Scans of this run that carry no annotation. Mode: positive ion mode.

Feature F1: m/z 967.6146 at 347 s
967.6195 999
965.5871 111
965.2372 28
964.6665 22
964.5818 51
963.5853 70
853.8555 22
821.4924 20
701.3803 18
699.4341 24
669.3662 32
659.3939 18
475.2369 18
467.2224 30
363.1976 25
289.1952 21
197.1247 20
163.1095 24

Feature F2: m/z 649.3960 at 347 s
649.3915 999
647.8835 127
647.8220 39
647.3785 216
646.8921 125
646.3826 208
645.4083 35
633.3785 43
630.4030 49
629.9064 37
569.3120 37
317.1718 37
308.2676 37
307.2631 216
263.2381 52
177.1119 62
133.0848 108
89.0615 72

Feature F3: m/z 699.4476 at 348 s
699.4461 999
697.9045 93
697.4185 377
696.9486 102
696.9105 175
696.4083 197
695.9083 97
605.4364 176
525.2893 95
327.1865 93
325.2700 175
307.2635 136
259.0792 80
227.2012 80
215.1271 173
189.0395 91
107.0863 106
101.0619 102

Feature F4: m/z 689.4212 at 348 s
689.4289 904
687.8537 273
687.4272 999
686.3831 474
685.3526 285
675.8878 285
672.4041 307
498.2662 318
484.3197 357
259.1375 285
257.1500 346
247.1698 335
215.1291 497
189.0898 385
175.1059 285
147.1113 346
133.0819 329
89.0591 435

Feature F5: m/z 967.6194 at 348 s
967.6156 999
965.6046 105
964.5907 88
964.0450 32
963.5842 84
963.5251 31
916.8668 22
663.8765 29
610.4188 22
439.1912 25
379.1842 28
373.1815 22
321.2205 23
309.2575 27
308.2685 42
239.1123 23
215.1266 58
131.0695 30

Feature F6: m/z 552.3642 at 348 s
550.3438 408
549.3257 688
548.9763 376
333.1315 505
307.2635 999
290.1484 365
263.2276 376
219.1248 430
213.1094 408
199.1479 398
192.1363 398
177.1175 376
145.0831 526
133.0830 924
107.0827 387
101.0615 473
89.0575 741
87.0439 580

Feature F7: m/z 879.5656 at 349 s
879.5648 999
878.0115 32
877.5441 149
877.4711 82
876.9954 29
876.5309 87
876.4528 38
875.9912 46
875.5164 50
782.5222 34
781.5241 38
764.5096 29
558.3202 34
397.2182 29
307.2570 38
215.1269 40
147.1148 48
133.0994 30

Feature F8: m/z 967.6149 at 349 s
967.6168 999
966.0386 35
965.6153 154
965.5221 67
965.4191 31
963.6235 33
963.5701 63
761.9282 27
699.4357 48
698.4193 33
697.3786 36
520.3390 33
467.2199 31
307.2615 30
277.1155 37
262.1741 29
215.1245 56
133.0854 46

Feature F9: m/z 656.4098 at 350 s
654.3894 663
653.8914 434
653.4515 458
653.3902 999
653.3458 770
639.3651 401
635.3572 606
623.4246 836
469.3212 549
467.3131 393
307.2607 639
290.1156 418
257.1340 369
251.1824 385
247.1604 451
245.0680 770
232.1272 385
216.1285 434

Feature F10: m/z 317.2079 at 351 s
317.2102 999
302.6991 64
298.2753 64
296.6779 70
296.1476 36
295.1873 46
269.1296 49
263.2011 39
263.1428 41
256.1541 38
211.0606 45
143.0863 34
141.0902 47
139.0701 41
139.0536 49
132.9683 47
97.1012 50
83.0855 64

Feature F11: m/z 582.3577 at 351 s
582.3516 999
580.8495 100
580.4030 128
580.3546 438
579.8364 160
579.3395 753
567.3285 130
565.3437 107
554.0414 100
339.2568 107
337.1866 121
323.2583 297
307.2644 258
285.0233 171
253.1466 100
245.2254 144
208.1336 112
133.0842 137

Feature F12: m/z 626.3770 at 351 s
626.3723 238
624.3881 39
624.0337 378
623.4133 38
623.3605 56
623.0304 999
622.0311 59
577.1220 26
541.0068 62
332.9521 30
323.2582 38
307.2610 56
289.9526 33
287.9516 41
269.9367 40
246.9199 26
245.9400 42
89.0618 33

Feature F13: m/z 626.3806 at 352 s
626.3745 212
624.8647 25
624.3722 61
624.0319 217
623.8611 36
623.4166 28
623.3595 101
623.0318 999
622.0323 28
541.0060 51
540.0055 28
393.9695 49
331.9516 24
323.2573 68
317.2033 28
245.9373 33
177.1124 67
133.0876 28

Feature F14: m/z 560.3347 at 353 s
560.3345 999
558.8253 173
558.3649 138
558.3323 119
557.8280 187
557.3677 397
557.3288 278
543.3839 117
539.3283 132
453.9033 127
345.2075 134
323.2558 368
307.2655 214
279.2340 156
245.1324 125
227.1325 152
125.0967 119
81.0711 240

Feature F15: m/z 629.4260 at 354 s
629.4260 999
627.8798 98
627.3776 324
626.8767 444
626.3748 797
612.3762 40
610.3802 48
335.2183 64
323.2605 148
307.2627 66
301.1972 38
293.2190 49
277.2177 42
221.1322 40
215.1308 44
133.0847 56
125.0955 49
89.0609 57

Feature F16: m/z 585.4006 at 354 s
585.3975 999
583.8510 64
583.3550 200
582.8489 159
582.3481 286
554.1890 19
467.2948 27
371.2058 18
339.2516 19
335.2187 18
323.2551 25
317.2056 44
307.2608 50
291.1909 19
215.1308 20
109.0533 20
103.0346 18
89.0612 37

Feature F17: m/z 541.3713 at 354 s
541.3703 999
539.8256 31
539.3192 289
538.8218 108
538.3246 141
527.3195 19
525.3784 17
525.3222 15
371.2407 15
323.2528 22
307.2643 26
291.1922 14
227.1340 19
221.1375 13
215.1267 14
177.1111 16
173.1285 13
133.0903 19

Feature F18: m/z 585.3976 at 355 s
585.3970 999
583.8508 25
583.3696 229
583.2930 25
582.8532 249
582.3466 350
523.3757 26
517.8240 31
399.2255 26
391.3515 24
323.2582 89
317.2077 53
307.2672 25
291.1893 25
215.1267 38
145.0865 26
133.0885 50
101.0543 20

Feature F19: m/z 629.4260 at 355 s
629.4260 999
627.8907 98
627.4337 64
627.3801 419
626.8754 362
626.3748 623
611.3915 70
611.3514 43
351.1794 43
337.2385 40
323.2589 146
309.2061 42
293.2180 56
280.2018 49
228.1142 39
191.1399 45
145.0992 45
133.0880 141

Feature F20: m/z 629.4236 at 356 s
629.4242 999
627.8719 122
627.3802 332
626.8799 450
626.3752 475
626.0541 34
593.2979 36
511.3252 41
441.3064 47
335.2198 35
323.2542 113
307.2610 116
217.1617 33
215.1306 96
177.1164 44
133.0850 35
89.0587 45
87.0449 51

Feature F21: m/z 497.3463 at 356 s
497.3467 999
495.3324 107
495.2885 72
494.7984 54
494.3012 91
481.3162 38
479.3179 32
328.2141 28
307.2683 44
245.1458 37
229.1502 27
227.2028 37
209.0529 28
185.0769 29
184.0721 140
166.0908 22
151.1065 26
83.0846 29

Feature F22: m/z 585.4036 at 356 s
585.3970 999
583.8437 127
583.8033 37
583.4685 39
583.3521 287
583.2776 37
582.8473 216
582.3496 485
323.2563 55
313.1591 28
307.2694 30
283.1305 29
215.1301 47
195.1156 30
153.1378 28
133.0870 122
101.0613 32
89.0585 69

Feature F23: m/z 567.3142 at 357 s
567.3178 999
565.3925 72
565.3142 94
564.3965 26
564.3271 70
424.1974 32
379.2019 28
323.2509 28
320.1899 35
308.2744 27
307.2654 33
266.1537 26
258.1696 26
227.2059 31
199.1280 33
133.0867 29
105.0698 47
83.0865 26

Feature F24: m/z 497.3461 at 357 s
497.3434 999
495.7871 109
495.3518 59
495.2855 410
494.7906 38
494.3116 41
494.2806 71
479.3385 46
477.3647 32
351.1980 32
307.2619 61
261.2195 32
221.1333 32
184.0747 147
171.1142 36
133.0865 70
127.1074 34
121.0932 34

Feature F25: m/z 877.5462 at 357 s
877.5512 999
875.5433 90
875.4651 65
874.5663 45
874.4998 76
873.5825 43
873.5158 76
605.3253 50
581.3141 86
409.2970 39
339.2496 44
245.1444 45
227.2018 86
216.0953 43
203.1314 39
199.1330 114
184.0709 66
133.0792 52

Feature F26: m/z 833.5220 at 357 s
833.5218 999
831.4879 192
830.9992 86
830.4936 195
829.9816 51
829.8228 53
808.4885 58
737.4932 83
651.5344 58
481.2949 78
335.2162 54
239.1600 51
227.1974 83
227.1297 56
215.1280 71
175.1217 67
89.0617 64
87.0430 53

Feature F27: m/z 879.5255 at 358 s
879.5330 879
877.5482 999
877.0219 36
876.5639 79
876.5019 92
876.0112 35
875.5136 104
829.5547 28
781.5219 61
757.4254 30
569.3264 31
540.3982 46
374.2040 30
307.2655 28
275.2100 36
245.0695 28
184.0772 30
133.0843 46

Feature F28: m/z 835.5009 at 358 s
835.5074 949
833.5229 999
833.4463 57
833.4037 51
832.9943 47
832.4898 112
832.0003 42
831.4888 55
820.4747 54
737.5001 50
662.3578 44
486.2602 42
393.2134 48
277.0903 48
229.1514 41
215.1283 44
143.0852 53
133.0837 52

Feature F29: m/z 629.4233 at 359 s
629.4255 999
627.8760 85
627.3811 124
626.8715 131
626.3757 117
611.3866 24
610.8888 19
441.2896 17
309.2823 21
308.2660 17
283.1836 22
266.1582 17
215.1287 26
177.1292 20
177.1113 19
175.1119 18
157.0911 17
89.0591 27

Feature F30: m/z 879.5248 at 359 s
879.5298 999
877.5453 789
876.5143 75
875.5765 44
875.5107 68
860.4824 46
782.3020 44
723.4290 41
537.2961 55
465.2679 53
453.3191 52
439.8197 43
321.2451 42
265.1368 41
227.2210 46
227.1328 46
215.1279 75
177.1135 63

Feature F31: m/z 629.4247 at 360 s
629.4225 999
627.8585 30
627.3777 80
627.3008 50
626.8772 96
626.3757 147
472.3100 19
450.8026 20
331.2044 18
323.2574 35
315.6845 18
307.2621 56
227.1911 20
199.1299 19
199.0995 19
185.1115 20
155.0993 29
153.0932 24

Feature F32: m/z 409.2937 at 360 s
409.2932 999
407.2805 126
389.3414 51
353.1263 56
317.1710 48
277.2146 61
263.1486 48
261.2200 48
234.1217 48
206.1563 44
202.1274 53
199.1463 46
189.1742 53
155.1076 46
151.0960 51
135.1169 51
121.1005 64
81.0378 71

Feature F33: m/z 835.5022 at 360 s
835.5048 999
833.5189 721
832.9885 49
832.4872 73
831.9808 48
831.5611 39
831.5073 65
815.4877 46
505.2771 46
376.7524 41
323.2590 62
228.2061 39
227.1992 105
215.1260 57
198.0382 39
133.0850 70
111.1157 39
105.0699 42

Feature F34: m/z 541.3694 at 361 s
541.3711 999
539.8157 51
539.3431 157
539.0571 11
538.8198 45
538.3228 59
536.3279 14
523.4103 11
401.2183 13
389.7616 11
357.2251 11
307.2596 23
228.2088 11
227.1994 49
227.1276 18
209.1523 14
133.0877 25
89.0600 19

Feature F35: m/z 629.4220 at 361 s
629.4240 999
627.3843 82
626.9528 20
626.4315 34
626.3740 172
453.2644 19
405.2787 21
369.1972 26
353.2043 20
339.1847 22
307.2610 33
227.1974 19
225.1100 20
221.1388 20
189.0489 18
185.1166 21
173.1140 18
133.0854 22

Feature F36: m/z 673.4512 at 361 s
673.4496 999
671.9041 35
671.4061 66
670.9044 62
670.4358 75
670.3978 62
664.4052 21
655.4084 28
485.3224 28
467.3231 22
337.2319 22
337.2009 23
307.2602 41
263.2320 24
229.1575 30
177.1109 31
133.0870 34
95.0509 23

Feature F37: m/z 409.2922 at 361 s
409.2921 999
407.3202 62
407.2690 85
394.2538 54
373.2741 82
366.2034 49
337.2061 66
257.1467 54
245.0665 66
239.1262 48
227.1967 135
221.0971 59
215.1874 61
199.1668 49
196.0852 52
170.1024 51
162.1060 54
133.0886 72

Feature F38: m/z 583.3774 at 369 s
583.3736 813
581.3302 999
580.8499 51
580.3539 73
437.2145 94
394.2285 30
393.2168 72
326.2752 39
325.2751 91
307.2660 90
251.1048 31
228.1273 29
171.1044 41
155.1350 33
133.1018 51
133.0863 37
133.0496 35
125.0966 32

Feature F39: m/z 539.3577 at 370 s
539.3509 999
537.3371 299
536.8152 46
536.3651 26
536.3276 85
465.3113 31
353.3056 23
307.2647 59
247.2304 23
237.2178 23
226.0487 23
224.1053 24
153.1238 23
141.0938 29
133.0879 117
102.0676 23
97.0981 31
96.0894 34

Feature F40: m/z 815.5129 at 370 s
815.5157 999
813.4940 60
813.4329 30
813.0118 23
812.9612 26
812.4808 63
811.9745 41
811.5818 23
811.4885 37
793.9470 28
518.3317 35
321.2484 22
307.2620 25
275.2027 39
199.1378 26
189.1101 36
171.0973 22
163.1068 30

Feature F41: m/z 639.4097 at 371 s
639.4065 999
637.4143 61
637.3719 90
636.3802 54
627.3651 48
613.8486 31
593.3498 34
567.3124 35
553.2976 51
325.2719 47
307.2584 61
227.1974 33
215.1296 41
215.0901 30
189.1106 30
184.0754 44
173.1188 34
123.1186 35

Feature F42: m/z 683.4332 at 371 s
683.4318 999
681.4531 38
681.3932 41
680.9271 32
680.4219 39
679.8867 25
598.3251 22
597.3281 28
557.2883 26
518.4072 36
500.3896 52
325.2689 26
307.2670 41
279.1983 27
221.1427 21
215.1312 30
184.0751 35
89.0573 33

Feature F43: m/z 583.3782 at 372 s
583.3792 999
581.8527 23
581.3583 116
581.3239 118
580.9957 20
580.8508 71
580.3453 114
325.2774 28
307.2607 32
262.1314 20
227.2017 24
221.1306 19
199.1233 18
185.1109 24
177.1132 18
133.0860 37
89.0582 40
87.0426 17

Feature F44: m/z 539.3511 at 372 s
539.3546 999
537.7986 23
537.3400 110
536.8424 27
536.3247 54
469.2600 16
406.2890 23
387.1873 25
351.3387 24
351.2010 19
339.6963 19
325.2753 38
245.1358 16
141.1323 16
133.0819 26
97.0663 16
89.0603 30
81.0704 20

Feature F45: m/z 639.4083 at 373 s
639.4072 999
637.8685 18
637.3749 62
636.8972 15
636.4570 18
636.4125 26
636.3484 20
623.4162 20
553.2875 15
461.3579 19
453.3369 19
325.2791 23
308.2617 20
307.2650 62
279.2321 16
245.2260 15
184.0733 29
89.0588 36

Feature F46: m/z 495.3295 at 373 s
495.3299 999
493.3190 39
492.7986 32
492.2900 35
485.3316 16
459.3401 20
381.6963 17
355.2147 17
348.2156 18
326.2216 17
227.1361 19
207.0526 25
184.0718 153
139.0631 23
121.1026 18
104.1089 73
97.0645 16
95.0874 27

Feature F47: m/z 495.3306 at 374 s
495.3287 999
493.3538 21
493.3056 29
492.7963 39
492.2931 43
476.3830 13
414.3661 16
326.2814 16
320.2374 13
259.1500 19
227.1199 17
215.1368 14
207.0505 16
185.0762 19
184.0723 188
125.0018 16
104.1083 27
89.0583 15

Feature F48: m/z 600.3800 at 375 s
600.3751 999
598.3687 173
597.8988 114
597.3707 279
567.3237 41
316.2220 35
303.1068 37
254.1431 41
232.1283 43
221.1410 38
199.1263 71
177.1097 66
153.0909 36
144.0768 41
133.0828 96
125.0975 53
89.0576 62
87.0440 35

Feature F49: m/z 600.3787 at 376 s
600.3792 999
598.3754 85
597.8994 45
597.8684 43
597.3686 212
583.3654 26
415.2462 27
325.2719 25
307.2596 30
232.1351 30
210.1153 39
199.1377 25
188.1030 29
185.1297 27
177.1124 63
133.0862 56
109.0621 30
89.0608 52

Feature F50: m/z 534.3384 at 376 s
534.3376 999
532.8359 17
532.3619 62
531.8671 28
531.8340 43
531.3837 82
531.3268 54
523.3392 20
323.2574 32
232.1298 23
221.1410 18
210.1168 24
199.1310 18
177.1129 55
155.1003 18
133.0866 83
89.0595 59
80.0549 16

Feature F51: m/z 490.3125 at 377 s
490.3113 999
488.3633 37
488.3105 27
487.8070 78
487.3592 54
487.3040 88
479.3218 27
395.2257 44
323.2504 22
221.1385 27
210.1165 20
199.1252 34
188.1028 35
177.1126 75
166.0907 25
155.0998 34
133.0851 101
89.0588 86

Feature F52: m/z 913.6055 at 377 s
913.6073 999
912.0511 6
911.6226 12
911.5150 13
910.6609 9
910.6057 13
910.5203 10
909.6577 36
909.5696 7
906.0087 7
892.6153 7
299.1472 6
233.0703 8
197.1121 12
177.1041 5
159.1184 5
133.0831 7
125.1008 6

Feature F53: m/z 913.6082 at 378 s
913.6065 999
911.6498 6
911.5637 8
911.2557 5
910.6619 16
910.5833 15
910.5065 8
909.7395 6
909.6466 37
909.5797 8
844.4416 5
660.4033 5
525.2706 5
421.2727 5
215.1236 8
133.0864 16
87.0420 6

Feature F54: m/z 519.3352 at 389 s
519.3328 198
517.3716 999
516.3157 11
325.2699 10
177.1115 12
133.0855 15
89.0585 27

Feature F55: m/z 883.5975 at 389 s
883.5951 999
882.0446 19
881.5807 13
881.5278 20
881.4556 15
880.9290 9
880.6572 13
880.5307 13
880.0240 14
879.6336 17
879.5073 11
867.3300 9
576.2919 13
307.2654 19
213.0836 13
167.1015 11
133.0843 15
127.0770 10

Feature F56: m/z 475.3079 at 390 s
475.3074 274
473.3450 999
472.8048 16
472.2959 24
325.2739 11
221.1354 19
188.1015 17
177.1113 20
133.0854 22
89.0601 33

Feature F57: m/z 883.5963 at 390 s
883.5967 999
882.0286 10
881.5312 16
881.0492 7
880.6531 10
880.5450 16
880.0583 9
879.6444 17
879.5494 14
866.9911 8
701.4464 7
505.3427 7
403.3707 7
355.2813 7
275.2069 8
177.1138 7
133.0793 7
113.1354 7

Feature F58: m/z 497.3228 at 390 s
497.3244 999
495.3865 55
495.3508 41
494.8137 62
494.3122 51
494.2616 29
359.2064 20
328.1978 23
301.2762 21
276.1565 22
232.1266 26
184.0738 33
177.1137 81
133.0871 147
99.1183 30
97.0990 21
89.0595 202
85.1022 20

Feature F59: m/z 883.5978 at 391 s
883.5964 999
882.0134 16
881.5389 26
881.0147 7
880.6323 17
880.5786 13
880.5130 11
880.0633 9
879.6523 20
879.5648 11
879.5181 9
856.4674 7
751.5295 7
741.4297 7
228.1907 7
227.1297 16
179.1054 9
133.0863 11

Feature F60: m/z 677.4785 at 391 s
677.4817 999
675.4644 116
675.4171 34
675.3638 14
674.4529 284
673.9242 75
673.5264 16
673.4446 62
669.3912 15
661.4490 14
661.4172 19
657.4456 17
656.4101 15
307.2613 14
177.1124 58
147.1142 17
133.0833 15
89.0588 22

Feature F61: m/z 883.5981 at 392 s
883.5977 999
882.0374 10
881.5910 17
881.5497 14
881.4883 13
880.6214 12
880.5628 10
879.6498 24
879.5206 19
790.0057 7
585.3577 7
355.2115 7
321.2240 7
275.2156 7
223.1374 10
184.0685 7
133.0884 8
97.1061 7

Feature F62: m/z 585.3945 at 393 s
585.3907 999
583.8695 12
583.6897 15
583.3688 25
582.8900 29
582.3682 18
574.3813 13
358.2040 10
307.2628 11
287.1507 12
254.1449 14
243.1458 11
210.1161 12
169.1972 11
166.0887 11
133.0855 87
89.0615 25
85.1028 11

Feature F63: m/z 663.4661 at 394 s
663.4668 999
661.8915 10
661.4075 16
660.4244 16
659.9201 16
659.4406 6
308.2668 7
307.2631 16
279.2032 6
257.2477 7
184.0704 12
177.1111 8
143.1065 6
133.0852 7
125.1396 6
95.0875 8
89.0572 9
85.0994 7

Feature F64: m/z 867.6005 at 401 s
867.6022 999
865.5515 23
865.0331 14
864.5330 20
864.0433 19
863.6516 9
863.5554 24
863.4751 11
725.4248 9
684.4539 12
536.3203 9
442.1461 11
436.3338 11
375.2048 11
307.2599 11
227.1266 9
119.0865 10
89.0596 9

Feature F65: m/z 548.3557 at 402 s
548.3517 999
546.4039 385
545.8599 28
545.4007 958
537.3636 26
446.2595 15
279.2048 24
271.2638 15
265.1648 22
221.1373 36
183.2087 15
177.1117 48
155.1001 20
133.0845 139
124.0792 20
111.1193 17
89.0584 54
85.1009 25

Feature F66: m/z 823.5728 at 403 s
823.5735 999
822.0126 7
821.5532 21
821.0084 7
820.6411 9
820.5142 30
820.0087 43
819.6183 10
819.5173 42
447.3044 6
351.2074 8
343.2679 7
283.2653 7
271.1366 7
189.1167 6
184.0724 18
183.1021 8
133.0841 7

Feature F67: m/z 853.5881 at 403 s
853.5850 999
851.5762 17
851.5210 17
850.9869 6
850.5205 11
850.0128 7
849.9592 6
849.6275 13
849.5408 13
846.4768 6
833.5285 6
441.2755 7
313.2151 7
245.1419 7
227.1208 7
177.1042 8
113.1325 6
89.0586 10

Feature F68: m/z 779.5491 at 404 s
779.5496 999
777.5969 9
777.5078 22
777.4440 16
777.0016 13
776.9629 16
776.6080 7
776.4921 30
775.9952 58
775.5940 11
775.4920 36
473.2732 6
399.2461 6
349.2026 6
221.1408 6
199.1299 7
177.1203 7
133.0849 9

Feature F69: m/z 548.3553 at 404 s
548.3532 999
546.4042 262
546.3384 43
545.8613 44
545.4023 707
271.2679 19
265.1597 19
257.1966 15
199.1228 36
177.1120 72
175.0939 13
155.0985 22
133.0869 101
131.1068 14
99.1156 29
89.0590 108
87.0455 17
85.1005 28

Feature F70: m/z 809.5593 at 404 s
809.5607 999
807.5457 9
807.4567 8
806.5357 7
806.0230 7
805.5968 14
805.5193 9
805.4681 7
747.4882 5
659.4605 5
504.3117 5
477.2616 6
337.1052 6
259.1548 7
215.1269 7
89.0583 8

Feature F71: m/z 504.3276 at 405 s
504.3279 999
502.8070 18
502.3778 418
501.8234 62
501.3760 695
493.8425 21
493.3376 20
402.2491 17
279.1998 17
221.1423 28
177.1110 96
166.0931 18
155.1003 31
133.0851 170
102.0675 21
89.0592 109
87.0428 22
85.1006 27

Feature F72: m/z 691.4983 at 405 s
691.4965 999
689.8968 10
689.4282 24
688.9454 37
688.4399 101
687.9420 239
687.4404 32
673.4186 9
658.9105 8
652.4473 14
228.1322 7
227.2346 10
189.1112 8
177.1101 11
175.0969 8
133.0868 8
103.0754 7
89.0593 15

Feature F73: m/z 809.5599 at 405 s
809.5603 999
807.5535 10
807.4745 6
806.6053 7
806.5043 9
806.4725 8
805.6098 8
805.4573 6
793.5142 5
307.2576 6
207.0503 6
184.0748 6
177.1102 5
133.0848 8

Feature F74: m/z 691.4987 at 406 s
691.4974 999
689.4588 23
688.9388 52
688.5550 13
688.4440 92
687.9402 233
687.4368 42
675.4566 8
652.4589 8
359.1988 7
307.2553 8
283.2604 12
247.1430 8
195.1165 7
177.1095 23
133.0853 22
89.0598 31
87.0465 8
